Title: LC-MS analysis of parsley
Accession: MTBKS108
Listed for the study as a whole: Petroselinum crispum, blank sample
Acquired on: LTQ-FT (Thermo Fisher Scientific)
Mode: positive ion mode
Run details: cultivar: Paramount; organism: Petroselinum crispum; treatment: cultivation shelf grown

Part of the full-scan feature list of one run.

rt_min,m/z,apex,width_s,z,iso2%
45.66,394.9251,3.7e4,20,-,-
45.70,614.3193,1.1e5,22,-,-
45.70,552.8908,8.7e4,20,-,-
45.70,502.6290,5.7e4,37,-,-
45.70,789.8349,4.6e4,23,-,-
45.73,552.8703,5.3e4,14,-,-
45.73,691.0807,5.1e4,10,-,-
45.73,502.6057,3.9e4,12,-,-
45.76,611.2343,8.3e4,16,1,-
45.79,857.2735,4.9e4,13,1,-
45.79,411.1288,4.6e4,19,1,-
45.79,903.2206,4.3e4,15,1,-
45.82,614.3392,6.0e4,11,-,-
45.82,691.1285,4.7e4,9,-,-
45.88,657.2604,1.1e5,19,1,-
45.88,614.3230,6.1e4,10,-,-
45.88,771.4025,5.5e4,29,-,-
45.88,674.2877,4.0e4,17,-,-
45.95,883.2518,6.3e4,16,1,17
45.95,783.1988,4.7e4,23,-,-
45.95,307.1020,4.2e4,16,1,-
45.98,693.2775,8.1e4,22,1,20
45.98,691.0943,5.3e4,14,-,-
45.98,488.1768,4.9e4,24,1,-
45.98,463.1235,4.8e4,12,-,-
46.02,502.6180,4.0e4,21,-,-
46.02,434.1958,4.0e4,14,-,-
46.02,513.2546,3.7e4,16,-,-
46.05,301.0707,1.0e5,16,1,-
46.05,614.2877,6.0e4,10,-,-
46.05,552.8620,5.2e4,6,-,-
46.05,1065.3109,4.9e4,16,1,-
46.08,614.3065,6.3e4,20,-,-
46.08,346.1286,4.9e4,18,1,-
46.12,691.1040,4.1e4,18,-,-
46.15,699.3808,6.4e4,16,1,-
46.19,589.1921,4.2e4,16,1,-
46.25,903.2202,4.9e4,16,1,-
46.29,845.4393,1.0e5,17,1,-
46.32,697.1617,7.3e4,11,1,-
46.32,614.3310,6.3e4,11,-,-
46.38,691.1150,4.6e4,21,-,-
46.44,614.3491,8.0e4,13,-,-
46.44,552.9177,6.9e4,10,-,-
46.44,691.1403,6.7e4,13,-,-
46.44,502.6538,4.5e4,11,-,-
46.47,552.9107,5.5e4,21,-,-
46.60,614.3370,7.9e4,30,-,-
46.60,552.9032,6.9e4,8,-,-
46.60,691.1243,6.3e4,25,-,-
46.60,502.6405,4.8e4,21,-,-
46.60,789.8569,3.7e4,41,-,-
46.67,614.3205,5.4e4,27,-,-
46.67,523.3480,3.8e4,21,-,-
46.70,552.8887,5.2e4,27,-,-
46.70,691.0995,4.8e4,21,-,-
46.70,769.3863,4.2e4,23,1,-
46.70,418.2801,4.1e4,12,-,-
46.70,1129.2711,3.8e4,12,1,-
46.74,438.2336,1.0e5,13,1,-
46.74,566.1589,9.2e4,51,-,-
46.74,614.3127,5.9e4,10,-,-
46.74,635.2720,4.9e4,27,1,-
46.74,857.4032,3.7e4,17,1,-
46.77,729.2763,3.9e4,19,1,-
46.83,616.2694,1.2e5,11,1,-
46.83,1245.3173,8.2e4,15,1,22
46.83,614.3275,4.7e4,17,-,-
46.89,737.2296,5.0e4,15,-,-
46.89,614.3075,4.4e4,13,-,-
46.89,552.8739,3.7e4,19,-,-
46.92,1301.3065,9.0e4,11,1,25
46.92,271.0601,4.0e4,17,-,-
46.92,609.3486,3.7e4,15,1,-
46.95,841.2411,4.5e4,14,1,-
46.95,691.1091,3.8e4,19,-,-
46.98,845.4396,6.9e4,16,1,-
47.02,593.2807,1.2e5,16,1,5
47.02,552.9373,3.7e4,6,-,-
47.05,479.1186,4.2e4,16,1,-
47.09,451.0873,1.1e5,18,1,-
47.09,395.1913,4.4e4,18,-,-
47.12,1059.2994,6.5e4,12,1,13
47.12,667.1510,4.3e4,31,1,-
47.18,375.1552,7.0e4,16,1,-
47.18,525.3635,6.6e4,14,1,-
47.18,271.0600,5.0e4,10,1,-
47.18,1034.5556,4.2e4,14,1,26
47.22,823.2664,5.9e4,15,1,15
47.22,552.9281,4.2e4,10,-,-
47.25,614.3528,5.8e4,21,-,-
47.25,399.1650,5.3e4,13,1,-
47.25,552.9190,5.1e4,18,-,-
47.28,434.2021,8.9e4,18,1,-
47.28,691.1407,5.0e4,25,-,-
47.28,833.3449,4.2e4,11,1,-
47.28,931.4395,3.8e4,22,1,-
47.31,865.2199,7.6e4,11,1,12
47.31,614.3424,6.1e4,13,-,-
47.37,339.0921,4.4e4,7,-,-
47.40,1083.2639,5.3e4,16,1,32
47.40,464.2490,5.0e4,11,-,-
47.40,701.2800,3.9e4,13,1,-
47.40,693.2774,3.8e4,21,1,-
47.42,522.2240,6.2e4,15,1,-
47.46,691.1266,8.2e4,17,-,-
47.46,681.1671,5.0e4,15,1,-
47.49,1215.3059,3.7e4,17,-,-
47.53,614.3330,1.0e5,21,-,-
47.53,552.9027,9.1e4,21,-,-
47.53,507.1844,4.3e4,12,-,-
47.56,807.3150,6.9e4,8,1,-
47.56,1105.7664,5.3e4,21,-,-
47.56,452.1191,4.5e4,12,-,-
47.60,130.2342,5.3e4,10,-,-
47.60,321.0818,4.8e4,14,-,-
47.69,921.4373,4.9e4,13,-,-
47.71,691.0863,1.3e5,12,-,-
47.71,1105.7410,6.7e4,18,-,-
47.71,921.4622,5.5e4,16,-,-
47.71,460.7409,5.0e4,15,-,-
47.71,425.2920,4.9e4,11,-,-
47.74,552.8899,1.4e5,16,-,-
47.74,502.6282,9.0e4,13,-,-
47.74,789.8302,8.4e4,16,-,-
47.74,1382.1634,7.6e4,19,-,-
47.74,425.3032,3.7e4,20,-,-
47.76,519.1142,8.6e4,16,-,-
47.76,394.9142,6.1e4,21,-,-
47.79,552.8727,1.3e5,6,-,-
47.79,130.2342,1.2e5,25,-,-
47.79,502.6133,8.2e4,6,-,-
47.79,846.0736,7.2e4,51,-,-
47.79,839.1623,7.1e4,94,-,-
47.79,483.7230,6.0e4,99,-,-
47.79,652.1904,5.6e4,9,-,-
47.79,648.0254,4.5e4,26,-,-
47.79,654.3121,4.3e4,24,-,-
47.79,460.7267,4.2e4,14,-,-
47.79,130.4350,4.2e4,10,-,-
47.79,641.2756,4.0e4,12,-,-
47.79,641.2373,3.9e4,8,-,-
47.79,661.3400,3.7e4,14,-,-
47.79,368.5831,3.7e4,9,-,-
47.81,750.2051,1.4e5,95,-,-
47.81,561.1958,1.1e5,103,-,-
47.81,502.6326,1.0e5,9,-,-
47.81,747.0881,9.6e4,97,-,-
47.81,610.5662,7.8e4,97,-,-
47.81,847.0692,7.6e4,93,-,-
47.81,394.9275,7.5e4,20,-,-
47.81,1348.9165,6.6e4,28,-,-
47.81,563.8355,6.4e4,101,-,-
47.81,1343.8764,6.2e4,27,-,-
47.81,519.5876,6.1e4,56,2,-
47.81,368.5994,6.0e4,24,-,-
47.81,841.1246,5.8e4,56,-,-
47.81,671.9619,5.0e4,36,-,-
47.81,425.3087,5.0e4,20,-,-
47.81,460.7464,4.8e4,17,-,-
47.81,564.7210,4.7e4,99,-,-
47.81,480.1704,4.3e4,94,-,-
47.81,561.6340,4.0e4,103,-,-
47.81,840.1424,4.0e4,95,-,-
47.81,448.2592,3.7e4,67,-,-
47.83,964.8266,1.4e5,101,-,-
47.83,614.7411,1.2e5,101,-,-
47.83,1120.6090,1.2e5,36,-,-
47.83,519.2122,1.2e5,101,1,-
47.83,516.9729,1.1e5,97,-,-
47.83,612.6465,1.1e5,95,-,-
47.83,967.4221,1.1e5,101,-,-
47.83,1124.1135,1.0e5,40,-,-
47.83,560.3213,1.0e5,97,-,-
47.83,677.0233,1.0e5,97,-,-
47.83,959.6768,9.6e4,101,-,-
47.83,562.0729,9.3e4,99,-,-
47.83,1122.3584,8.8e4,34,-,-
47.83,481.1342,8.5e4,97,-,-
47.83,673.2209,8.2e4,105,-,-
47.83,518.4636,7.8e4,99,-,-
47.83,518.8377,7.7e4,99,-,-
47.83,651.0842,6.4e4,22,1,-
47.83,845.0785,6.4e4,93,-,-
47.83,482.1017,5.9e4,95,-,-
47.83,480.4913,5.4e4,97,-,-
47.83,518.0902,5.3e4,103,-,-
47.83,480.8122,4.8e4,45,-,-
47.83,450.5059,4.8e4,101,-,-
47.83,651.2351,4.8e4,21,1,-
47.83,481.7788,4.5e4,57,-,-
47.83,520.7159,4.3e4,99,-,-
47.83,651.0691,4.2e4,24,-,-
47.86,962.2448,1.3e5,101,-,-
47.86,502.6198,1.3e5,7,-,-
47.86,748.6432,1.0e5,95,-,-
47.86,1127.6395,9.3e4,36,-,-
47.86,675.7511,9.2e4,97,-,-
47.86,1125.8738,8.5e4,24,-,-
47.86,394.9188,7.5e4,13,-,-
47.86,460.7350,6.8e4,22,-,-
47.86,613.6921,6.5e4,97,-,-
47.86,425.2960,6.5e4,14,-,-
47.86,651.2198,5.6e4,26,1,-
47.86,479.8502,5.2e4,103,-,-
47.86,966.1227,5.0e4,101,-,-
47.86,751.7742,4.7e4,38,-,-
47.86,520.3393,4.2e4,99,-,-
47.86,651.2451,3.9e4,26,1,-
47.89,552.9063,7.5e4,11,-,-
47.89,691.1312,6.9e4,7,-,-
47.89,651.1005,5.6e4,14,-,-
47.89,651.0586,4.7e4,22,1,-
47.91,789.8446,7.5e4,29,-,-
47.91,651.3475,6.6e4,23,-,-
47.91,483.0731,5.0e4,99,-,-
47.91,651.0484,3.9e4,22,1,-
47.96,691.0747,7.5e4,10,-,-
48.00,552.8758,1.3e5,13,-,-
48.00,789.8106,7.3e4,10,-,-
48.00,523.3484,6.0e4,27,-,-
48.00,502.5982,4.0e4,34,-,-
48.03,1302.2255,1.1e5,42,1,14
48.03,502.6146,9.0e4,11,-,-
48.03,394.9126,5.4e4,26,-,-
48.03,425.2892,4.9e4,31,-,-
48.03,460.7294,4.7e4,26,-,-
48.06,552.9013,1.2e5,14,-,-
48.06,598.1931,6.5e4,30,-,-
48.06,434.2019,4.2e4,25,-,-
48.06,541.2288,4.1e4,14,-,-
48.10,691.1003,1.1e5,15,-,-
48.10,502.6243,7.6e4,8,-,-
48.13,691.1126,6.9e4,10,-,-
48.19,535.1091,5.2e4,13,-,-
48.22,691.0791,8.7e4,11,-,-
48.22,502.6049,5.6e4,14,-,-
48.22,721.1991,5.2e4,16,-,-
48.22,1382.1115,4.8e4,9,-,-
48.25,614.2974,1.1e5,16,-,-
48.25,552.8615,5.7e4,48,-,-
48.25,614.2859,5.7e4,19,-,-
48.25,652.1199,5.0e4,15,-,-
48.25,1105.7045,4.6e4,11,-,-
48.32,434.1814,6.1e4,23,-,-
48.34,642.2194,1.1e5,23,1,-
48.34,417.1760,7.3e4,18,-,-
48.34,502.6186,5.3e4,12,-,-
48.34,599.1977,4.8e4,21,-,-
48.34,399.1654,4.6e4,18,-,-
48.43,301.0687,4.1e4,19,-,-
48.46,463.1239,9.7e4,14,-,-
48.48,1143.2864,4.3e4,12,1,-
48.48,921.4551,4.0e4,18,-,-
48.51,614.3183,1.1e5,13,-,-
48.54,552.8889,1.0e5,20,-,-
48.54,136.2367,3.7e4,16,-,-
48.58,612.2451,1.2e5,28,-,-
48.58,502.6291,7.4e4,16,-,-
48.58,789.8272,7.3e4,27,-,-
48.58,598.1959,5.9e4,18,-,-
48.58,394.9254,4.0e4,16,-,-
48.61,614.3128,1.4e5,28,-,-
48.61,1361.2331,9.0e4,35,-,-
48.61,447.1689,8.7e4,8,-,-
48.61,467.0945,5.0e4,8,-,-
48.61,368.5929,5.0e4,18,-,-
48.64,552.8521,8.0e4,16,-,-
48.64,502.5960,5.5e4,20,-,-
48.64,451.1214,5.3e4,7,-,-
48.64,680.9522,3.7e4,28,-,-
48.67,474.1972,1.0e5,7,1,-
48.67,502.6390,6.3e4,14,-,-
48.67,412.1321,4.8e4,9,-,-
48.67,683.1275,4.3e4,25,-,-
48.67,613.2482,3.8e4,32,-,-
48.70,1362.2361,6.5e4,37,1,-
48.73,474.1976,1.2e5,14,1,-
48.73,682.1909,7.9e4,26,1,-
48.73,368.5842,5.2e4,19,-,-
48.73,681.3761,3.9e4,21,-,-
48.75,552.8706,1.4e5,15,-,-
48.75,691.0849,1.3e5,14,-,-
48.75,467.0955,1.0e5,10,1,-
48.75,502.6119,9.8e4,15,-,-
48.75,394.9105,6.1e4,21,-,-
48.75,136.2367,5.3e4,15,-,-
48.75,425.2891,5.0e4,10,-,-
48.75,302.0742,4.7e4,23,-,-
48.78,1382.1223,6.8e4,9,-,-
48.78,1348.9180,5.9e4,34,-,-
48.78,412.1320,5.8e4,7,-,-
48.78,921.4370,5.5e4,14,-,-
48.78,1353.9976,5.1e4,23,-,-
48.81,497.1144,1.4e5,15,1,-
48.81,551.1404,1.4e5,21,1,-
48.81,659.1833,1.0e5,12,1,-
48.81,789.8088,7.2e4,14,-,-
48.81,549.1248,5.5e4,22,-,-
48.81,879.2564,4.8e4,10,-,-
48.81,490.1923,4.2e4,17,-,-
48.81,925.2492,3.6e4,10,-,-
48.84,467.0957,9.7e4,9,1,-
48.84,614.2829,7.1e4,7,-,-
48.84,895.2278,6.4e4,12,1,-
48.84,674.4836,6.0e4,93,-,-
48.84,429.1315,5.8e4,20,-,-
48.84,559.4496,4.6e4,103,-,-
48.84,515.1249,4.5e4,12,-,-
48.84,1118.8696,3.8e4,34,-,-
48.84,479.1035,3.7e4,17,-,-
48.87,523.3486,1.2e5,12,1,-
48.87,552.8590,1.1e5,7,-,-
48.87,724.3560,9.5e4,9,1,-
48.87,682.1270,8.6e4,48,-,-
48.87,1359.4601,7.7e4,16,1,-
48.87,502.6013,6.8e4,7,-,-
48.87,717.2508,4.5e4,12,-,-
48.90,1107.4329,1.0e5,12,1,28
48.90,680.2582,8.8e4,16,1,-
48.90,394.9173,7.7e4,14,-,-
48.90,615.7938,5.6e4,95,-,-
48.90,460.7364,5.5e4,26,-,-
48.90,982.8565,4.6e4,7,-,-
48.90,524.0855,4.6e4,17,-,-
48.90,517.3455,4.3e4,37,-,-
48.90,516.2309,4.3e4,101,-,-
48.92,502.6207,1.1e5,29,-,-
48.92,701.2810,8.3e4,16,1,-
48.92,1332.3229,7.9e4,27,-,-
48.92,490.1980,6.5e4,18,-,-
48.92,1320.5136,5.1e4,12,1,-
48.92,1361.8310,4.4e4,12,-,-
48.92,560.7582,4.2e4,101,-,-
48.92,1109.2374,4.1e4,26,1,-
48.92,1358.5939,3.9e4,7,-,-
48.95,614.3211,1.3e5,11,-,-
48.95,679.2508,1.2e5,18,-,-
48.95,691.1091,1.1e5,11,-,-
48.95,552.8904,1.0e5,11,-,-
48.95,724.3572,8.7e4,11,-,-
48.95,717.2552,8.4e4,11,1,-
48.95,1070.3536,5.3e4,20,1,-
48.95,1343.8826,5.3e4,23,-,-
48.95,1129.4065,5.0e4,30,-,-
48.95,921.4581,4.4e4,20,-,-
48.95,394.9243,4.2e4,20,-,-
48.95,1079.2904,4.0e4,23,-,-
48.95,425.2973,3.7e4,14,-,-
48.98,552.8972,7.1e4,16,-,-
48.98,502.6309,5.0e4,33,-,-
48.98,695.2939,4.7e4,18,1,-
48.98,789.8404,4.2e4,12,-,-
49.02,614.3408,9.6e4,15,-,-
49.02,552.9084,9.2e4,15,-,-
49.02,1382.1928,4.5e4,18,-,-
49.02,642.1796,4.1e4,18,1,-
49.02,394.9358,3.8e4,10,-,-
49.05,521.3326,5.1e4,15,-,-
49.08,789.8100,5.3e4,11,-,-
49.08,679.2563,4.5e4,7,-,-
49.17,1417.3192,1.2e5,18,1,50
49.17,464.2494,3.9e4,16,-,-
49.20,1165.2909,9.4e4,14,1,27
49.20,691.1192,6.3e4,20,-,-
49.26,693.2778,6.9e4,18,1,-
49.29,1387.3094,7.2e4,19,1,29
49.29,552.8709,5.7e4,15,-,-
49.29,1473.3101,5.6e4,12,1,34
49.29,271.0602,5.2e4,16,-,-
49.32,653.1621,7.7e4,58,-,-
49.32,513.1610,6.9e4,22,-,-
49.32,530.1876,4.4e4,16,-,-
49.38,651.1353,7.7e4,54,-,-
49.38,614.2992,6.9e4,16,-,-
49.42,995.3051,8.9e4,14,1,15
49.48,545.2024,5.5e4,14,-,-
49.58,614.3027,5.7e4,19,-,-
49.61,609.3488,8.8e4,17,1,-
49.61,317.1958,4.4e4,11,-,-
49.64,466.2649,1.2e5,17,1,-
49.64,449.2384,1.1e5,15,1,-
49.64,565.1556,7.0e4,48,1,-
49.67,614.2803,5.1e4,11,-,-
49.67,691.0655,4.7e4,17,-,-
49.67,552.8494,4.3e4,11,-,-
49.70,614.2880,6.2e4,11,-,-
49.70,552.8582,5.2e4,19,-,-
49.73,713.3239,6.5e4,20,1,-
49.79,521.3323,1.0e5,13,1,-
49.82,609.1821,9.5e4,11,1,-
49.82,683.3856,7.1e4,32,1,-
49.85,271.0597,8.9e4,15,1,-
49.85,597.2543,4.8e4,13,1,-
49.89,614.3022,8.0e4,13,-,-
49.89,691.0869,6.3e4,13,-,-
49.92,755.4074,5.4e4,23,1,-
49.92,483.1863,4.5e4,19,1,-
49.92,502.6139,4.5e4,21,-,-
49.99,1255.2652,1.1e5,19,1,23
